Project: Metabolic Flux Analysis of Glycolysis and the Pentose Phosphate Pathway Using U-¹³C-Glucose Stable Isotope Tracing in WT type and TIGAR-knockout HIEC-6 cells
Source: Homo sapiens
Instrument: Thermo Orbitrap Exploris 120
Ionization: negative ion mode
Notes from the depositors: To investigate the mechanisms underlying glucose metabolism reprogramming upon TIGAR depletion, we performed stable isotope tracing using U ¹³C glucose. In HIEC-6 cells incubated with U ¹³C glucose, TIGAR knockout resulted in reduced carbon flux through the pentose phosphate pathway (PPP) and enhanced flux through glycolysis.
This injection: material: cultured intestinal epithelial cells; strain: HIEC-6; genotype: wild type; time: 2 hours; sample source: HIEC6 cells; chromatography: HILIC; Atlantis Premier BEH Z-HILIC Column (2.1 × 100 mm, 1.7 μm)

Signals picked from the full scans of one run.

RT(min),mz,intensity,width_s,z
0.05,116.9286,1.0e7,2,-
0.08,116.9286,1.0e7,4,-
0.13,116.9286,9.9e6,4,-
0.17,134.8948,3.9e6,2,-
0.19,116.9286,9.7e6,4,-
0.23,116.9286,9.7e6,3,-
0.34,485.2826,2.3e7,2,1
0.34,473.2826,1.1e7,2,1
0.34,417.3222,3.3e6,2,1
0.35,116.9286,1.4e7,2,-
0.35,374.2449,1.2e7,2,1
0.35,134.8947,9.1e6,3,-
0.35,136.8917,2.8e6,13,-
0.35,389.2909,2.7e6,2,1
0.35,429.1950,3.2e6,2,1
0.36,158.9391,3.1e6,2,-
0.36,339.1998,4.6e6,3,1
0.36,473.2181,3.7e6,2,1
0.37,223.0284,6.8e6,4,1
0.37,283.2642,9.0e7,3,1
0.37,365.2673,2.7e6,3,1
0.37,329.2487,2.2e6,3,1
0.38,281.2486,2.9e7,3,1
0.38,325.1843,1.1e7,3,1
0.38,303.2330,4.4e6,3,1
0.38,279.2330,4.3e6,3,1
0.38,327.2330,3.7e6,3,1
0.38,269.2486,2.5e6,3,1
0.38,301.2173,2.3e6,3,1
0.38,134.8947,6.2e6,15,-
0.38,337.2361,6.0e6,3,1
0.38,255.2329,2.0e8,3,1
0.38,311.1687,1.5e7,3,1
0.38,265.1479,7.2e6,2,1
0.38,818.5921,2.1e6,4,1
0.39,253.2174,6.6e6,3,1
0.39,228.2050,3.5e6,1,-
0.39,241.2173,4.2e6,3,1
0.39,202.0788,2.5e6,4,1
0.39,158.9391,2.4e6,5,-
0.40,297.1530,7.7e6,3,1
0.40,227.2017,2.8e7,2,1
0.40,365.1394,2.5e6,2,1
0.41,297.2435,2.2e6,4,1
0.41,213.1860,2.1e6,3,1
0.41,116.9286,1.2e7,2,-
0.41,171.1391,5.1e6,2,1
0.41,199.1703,3.3e6,1,1
0.43,199.1704,7.4e6,1,1
0.44,185.1547,2.5e6,2,1
0.45,269.1312,3.2e6,2,1
0.45,116.9286,1.0e7,1,-
0.46,116.9286,1.2e7,3,-
0.47,171.1391,5.0e6,2,1
0.48,118.9926,2.8e6,1,-
0.49,116.9286,1.1e7,2,-
0.51,157.1234,2.0e7,2,1
0.51,223.0284,2.2e6,2,-
0.51,528.2732,4.1e6,5,1
0.52,187.0070,4.4e6,1,1
0.52,223.0284,2.3e6,4,-
0.53,143.1078,2.9e6,2,1
0.53,116.9286,9.4e6,2,-
0.54,116.9286,1.1e7,2,-
0.54,582.3778,7.3e6,4,1
0.54,329.2334,2.4e6,2,1
0.55,554.3464,1.2e7,2,1
0.55,209.1547,9.4e6,1,1
0.55,580.3620,6.2e6,3,1
0.55,253.1445,3.9e6,1,1
0.55,500.2783,3.9e6,2,1
0.55,480.3096,3.1e6,2,1
0.56,242.1762,4.6e6,2,1
0.57,192.0489,1.1e7,2,1
0.57,116.9286,8.3e6,1,-
0.57,289.1017,4.3e6,2,1
0.57,389.0269,3.9e6,2,1
0.57,74.0070,3.0e6,1,1
0.57,333.0915,2.1e6,2,1
0.57,433.0167,5.5e6,2,1
0.60,112.9856,2.4e6,3,1
0.62,116.9286,9.3e6,2,-
0.62,116.9286,9.3e6,1,-
0.63,194.9058,2.2e6,5,-
0.66,116.9286,1.1e7,4,-
0.71,116.9286,1.0e7,4,-
0.71,134.8947,4.4e6,2,-
0.77,116.9286,9.8e6,3,-
0.83,116.9286,9.5e6,3,-
0.87,232.8591,3.8e7,2,1
0.87,209.8529,4.1e6,2,1
0.87,233.8973,2.6e6,2,1
0.87,157.9009,2.1e6,2,1
0.91,116.9286,8.6e6,2,-
0.94,116.9286,9.4e6,1,-
0.94,134.8948,3.2e6,1,-
0.95,116.9286,9.5e6,2,-
0.95,168.0666,3.7e6,4,1
0.95,150.0561,2.3e6,2,1
0.97,116.9286,9.4e6,2,-
0.97,134.8948,3.4e6,1,-
1.00,116.9286,8.6e6,1,-
1.08,353.0489,4.0e6,7,1
1.09,139.0765,4.7e6,4,1
1.09,183.0663,6.0e7,4,1
1.10,134.8947,4.8e6,11,-
1.10,282.9916,3.1e6,4,-
1.12,116.9286,8.4e6,1,1
1.13,184.0696,4.0e6,2,-
1.19,116.9286,8.4e6,1,-
1.21,116.9286,8.4e6,1,-
1.22,116.9286,8.1e6,1,-
1.28,116.9286,8.1e6,3,-
1.32,116.9286,7.8e6,3,-
1.35,198.0884,2.2e6,2,-
1.39,135.0313,2.5e6,2,1
1.43,116.9286,9.8e6,2,-
1.44,116.9286,1.0e7,1,-
1.45,116.9286,9.7e6,1,-
1.48,116.9286,7.6e6,4,-
1.59,244.8971,4.2e7,1,-
1.59,209.9490,9.1e6,3,1
1.59,246.8950,2.2e6,3,-
1.60,243.8993,1.4e8,3,1
1.60,198.9043,5.4e7,3,1
1.60,247.8923,7.5e6,3,-
1.60,146.9660,4.5e6,3,-
1.60,197.9064,3.4e6,3,1
1.60,202.0788,2.3e6,3,1
1.60,152.9114,8.9e6,3,-
1.60,106.9185,2.8e6,3,-
1.62,146.9660,3.3e6,2,-
1.63,171.8853,2.1e6,2,-
1.64,116.9286,3.6e6,1,-
1.64,134.8947,2.1e6,10,-
1.66,116.9286,5.9e6,2,-
1.69,116.9286,6.2e6,2,-
1.71,116.9286,6.0e6,2,-
1.73,116.9286,6.0e6,1,-
1.78,116.9286,5.6e6,4,-
1.81,151.0262,2.5e6,3,1
1.83,235.9737,2.8e6,14,-
1.84,116.9286,5.1e6,3,-
1.87,116.9286,4.8e6,2,-
1.91,116.9286,4.3e6,2,-
2.00,116.9286,3.8e6,1,-
2.01,116.9286,3.6e6,2,-
2.02,235.9737,3.2e6,15,-
2.10,116.9285,4.0e6,3,-
2.14,160.9355,3.8e6,21,-
2.14,351.1326,2.6e6,3,1
2.15,164.0717,2.4e7,4,1
2.15,147.0452,4.1e6,4,1
2.15,165.0750,2.4e6,4,1
2.15,246.0748,2.1e6,6,1
2.15,116.9286,5.0e6,5,-
2.18,158.9391,2.2e6,11,-
2.20,116.9286,4.3e6,2,-
2.22,130.0874,4.0e6,1,1
2.25,208.0649,2.4e6,4,1
2.26,116.9286,6.1e6,4,-
2.26,378.1205,3.3e6,4,1
2.27,130.0874,5.4e7,2,1
2.27,283.1639,3.8e6,4,1
2.27,354.0761,2.1e6,3,1
2.28,130.0874,4.9e7,2,-
2.28,212.0904,2.4e6,5,-
2.29,116.9286,5.8e6,3,-
2.32,130.0874,1.3e7,2,1
2.35,235.9737,3.3e6,20,-
2.35,234.9758,2.4e6,37,-
2.45,130.0874,3.5e7,2,1
2.45,378.1205,2.5e6,3,1
2.46,116.9286,5.8e6,2,-
2.46,203.0826,4.6e6,1,-
2.48,203.0826,6.4e6,3,1
2.48,130.0874,2.0e7,2,1
2.49,116.9286,4.8e6,2,-
2.51,116.9286,4.2e6,5,-
2.53,235.9736,3.5e6,7,-
2.54,234.9758,2.7e6,11,-
2.58,234.9758,3.0e6,4,-
2.60,235.9737,3.9e6,4,-
2.65,235.9736,4.2e6,5,1
2.65,116.9286,3.8e6,6,-
2.66,152.0023,3.7e6,5,-
2.69,116.9286,4.2e6,2,-
2.71,116.9286,3.8e6,1,-
2.73,235.9737,4.3e6,5,-
2.73,116.9286,3.7e6,1,-
2.74,234.9758,3.1e6,15,-
2.75,89.0244,2.3e6,1,-
2.76,89.0243,4.2e6,2,-
2.76,92.0345,4.5e6,1,-
2.77,89.0244,1.8e7,1,1
2.78,218.1034,9.8e6,3,1
2.79,92.0345,1.1e7,1,-
2.79,190.0520,4.9e6,1,-
2.80,89.0244,4.5e7,2,1
2.80,80.9168,2.5e6,3,-
2.81,89.0244,4.6e7,1,1
2.81,89.0244,5.0e7,1,1
2.81,187.0419,1.4e7,4,1
2.81,190.0520,5.6e6,3,1
2.81,186.0456,3.7e6,4,-
2.81,78.9189,2.6e6,3,-
2.81,89.0244,4.9e7,1,1
2.82,92.0345,1.2e7,2,-
2.83,89.0244,3.8e7,1,1
2.83,92.0345,9.6e6,2,-
2.84,89.0244,3.2e7,2,1
2.86,116.9286,4.0e6,2,-
2.86,235.9736,3.8e6,6,-
2.89,92.0345,3.0e6,4,-
2.90,116.9286,3.8e6,2,-
2.91,116.9286,4.0e6,6,-
2.91,215.0328,2.1e6,6,1
2.95,89.0244,5.0e6,2,-
2.96,141.0169,2.1e6,6,-
2.99,116.9286,3.7e6,1,-
2.99,89.0244,3.5e6,2,-
2.99,116.0717,5.6e6,1,-
3.02,116.9286,4.2e6,2,-
3.03,116.0717,1.2e7,4,1
3.08,194.9058,2.3e6,7,-
3.12,194.9058,2.5e6,2,-
3.13,134.8947,2.9e6,5,-
3.14,89.0244,3.0e6,10,-
3.14,116.9286,8.4e6,2,-
3.14,141.0170,2.1e6,6,-
3.15,116.9286,6.0e6,1,-
3.18,199.0724,2.4e6,2,1
3.19,116.9286,4.0e6,2,-
3.19,141.0169,2.2e6,5,-
3.21,114.0561,3.6e6,4,1
3.26,116.9286,5.2e6,8,-
3.27,180.0666,1.3e7,4,1
3.27,194.9058,2.8e6,10,-
3.32,141.0169,2.1e6,3,-
3.33,181.0718,5.2e6,2,1
3.34,235.9737,6.0e6,29,1
3.34,187.0919,4.5e6,2,-
3.34,234.9758,4.3e6,29,1
3.34,141.0169,2.1e6,2,1
3.36,170.8331,2.7e6,1,1
3.36,163.8403,1.1e8,1,-
3.36,165.8373,1.0e8,1,-
3.36,134.8947,6.5e7,1,-
3.36,166.8354,6.0e7,1,-
3.36,167.8344,3.4e7,1,1
3.36,136.8917,2.0e7,1,-
3.36,168.8321,1.3e7,1,-
3.36,135.8948,6.6e6,1,1
3.36,92.9280,3.8e6,1,-
3.36,194.9058,3.5e6,1,-
3.36,217.0484,3.2e6,3,1
3.36,170.8294,2.1e6,1,1
3.37,202.0788,3.7e6,1,1
3.37,223.0686,2.4e6,1,-
3.37,203.0866,2.3e6,1,-
3.37,99.9258,3.4e6,1,-
3.40,128.0353,7.6e6,1,1
3.42,215.0328,2.0e7,9,1
3.42,221.0529,1.3e7,9,-
3.42,223.0500,4.4e6,6,-
3.43,128.0353,7.4e7,1,-
3.45,136.8917,9.4e6,3,-
3.45,99.9258,5.4e6,4,-
3.45,129.0388,4.7e6,2,-
3.46,135.8948,3.9e6,4,-
3.46,258.1095,3.1e6,2,1
3.47,99.9258,6.2e6,2,-
3.48,136.8917,1.5e7,2,-
3.51,134.8947,6.8e7,3,-
3.51,89.0244,2.2e6,3,-
3.51,128.0353,1.9e8,5,1
3.51,136.8917,2.2e7,2,-
3.51,99.9258,4.8e6,2,-
3.51,202.0788,3.0e6,6,1
3.52,163.8403,5.3e7,7,1
3.52,162.8425,4.5e7,4,1
3.52,166.8365,7.3e6,4,-
3.52,244.0939,5.3e6,2,1
3.52,108.9020,3.3e6,1,-
3.52,137.8919,3.2e6,4,-
3.52,167.8344,1.9e7,7,-
3.52,166.8351,1.4e7,7,-
3.52,168.8320,7.7e6,7,-
3.52,132.9002,3.9e6,4,-
3.52,223.0500,3.5e6,5,-
3.54,162.8425,4.0e7,2,-
3.54,158.9391,4.2e6,5,-
3.54,134.8947,7.6e7,1,-
3.54,164.8393,4.3e7,6,-
3.54,221.0530,9.3e6,2,-
3.55,135.8948,9.8e6,6,-
3.55,216.8538,2.2e6,4,-
3.55,134.8947,8.4e7,2,-
3.55,132.9002,4.2e6,3,-
3.56,108.9020,8.2e6,3,-
3.56,110.8990,5.8e6,2,-
3.56,137.8918,3.3e6,2,-
3.57,134.8947,6.2e7,2,1
3.58,116.9286,4.7e6,5,-
3.58,132.9464,2.7e6,1,-
3.58,89.0244,7.6e6,1,-
3.58,92.0345,4.1e6,4,-
3.59,132.9464,3.7e6,2,1
3.60,352.9448,3.8e6,2,1
3.60,156.9908,1.6e7,3,1
3.60,128.0353,6.4e6,2,-
3.60,450.9219,2.1e6,2,-
3.61,141.0169,2.2e6,6,-
3.63,89.0244,4.9e6,3,-
3.65,215.0328,6.0e6,2,1
3.65,221.0529,3.5e6,2,-
3.66,92.0345,3.3e6,2,-
3.66,179.0561,2.5e6,3,1
3.66,89.0244,6.6e6,5,1
3.67,244.0939,5.9e6,2,1
3.68,156.9908,7.5e6,1,-
3.69,141.0169,2.3e6,4,-
3.69,156.9909,1.0e7,2,-
3.69,352.9448,2.5e6,3,1
3.71,92.0345,3.4e6,4,-
3.71,71.0139,3.3e6,7,1
3.71,113.0244,3.3e6,7,1
3.71,74.0239,2.4e6,7,-
3.71,85.0295,2.1e6,2,1
3.71,118.0412,2.1e6,3,-
3.72,89.0244,5.9e6,1,-
3.73,89.0244,5.4e6,2,-
3.76,141.0170,2.2e6,2,1
3.76,116.9286,2.7e6,1,-
3.77,215.0333,3.9e6,3,-
3.77,158.9391,2.7e6,6,-
3.82,116.9286,3.5e6,2,-
3.83,136.8917,2.1e6,2,-
3.84,134.8948,9.2e6,1,-
3.86,134.8947,1.2e7,2,-
3.86,136.8917,3.7e6,2,-
3.86,165.8373,6.7e6,1,-
3.86,163.8403,6.4e6,1,-
3.87,365.9622,3.2e7,2,1
3.87,369.9562,3.9e6,2,1
3.87,329.9857,3.4e6,6,-
3.88,568.0844,9.4e6,2,1
3.88,513.1460,1.2e7,5,1
3.88,128.0353,2.4e6,5,-
3.89,337.0168,1.7e7,4,1
3.89,272.0541,2.1e6,2,-
3.89,475.1901,5.8e7,3,1
3.89,79.9565,4.1e6,3,-
3.89,327.1310,2.8e6,3,1
3.90,565.2296,1.9e7,2,1
3.90,202.0788,7.4e6,3,1
3.90,238.0883,6.3e6,3,-
3.90,203.0866,6.0e6,3,-
3.90,237.0914,1.1e9,3,1
3.91,238.0912,7.1e6,3,-
3.91,79.9574,3.2e6,3,-
3.91,201.0709,2.9e6,3,1
3.91,242.0435,2.8e6,2,-
3.92,158.9391,4.1e6,5,-
3.92,173.0567,3.0e6,2,-
3.93,136.8917,4.2e6,4,-
3.93,770.2066,1.1e7,2,1
3.93,568.0844,7.8e6,2,1
3.93,769.2084,5.8e6,5,-
3.93,163.8403,2.6e6,2,-
3.94,497.1721,1.3e7,6,1
3.94,369.9562,3.4e6,2,1
3.94,234.9758,4.7e6,5,-
3.95,136.8917,4.1e6,2,-
3.95,134.8947,1.4e7,3,-
3.96,163.8403,7.7e6,1,-
3.96,165.8373,7.4e6,2,-
3.96,116.9286,5.1e6,4,-
3.96,167.8344,2.4e6,2,1
3.97,141.0167,4.9e6,1,-
3.97,158.9391,4.1e6,2,-
3.97,235.9737,7.2e6,24,-
3.97,194.9058,5.3e6,1,-
3.98,319.0946,1.2e7,1,1
3.98,142.0202,9.1e6,1,-
3.98,483.1007,2.1e6,1,-
3.98,481.9827,8.2e6,4,-
3.98,399.9796,3.1e6,2,-
3.99,116.9725,7.9e6,3,-
3.99,444.9847,6.3e6,3,-
3.99,280.9786,7.9e6,4,1
3.99,198.9755,2.8e6,2,-
3.99,141.0125,2.6e6,3,-
3.99,480.9850,2.4e6,3,-
4.00,880.0478,1.3e7,10,-
4.00,362.9817,7.4e6,5,1
4.00,690.9938,6.2e6,3,1
4.00,118.9695,2.8e6,4,-
4.00,526.9878,6.1e6,4,-
4.01,799.0466,6.9e6,12,-
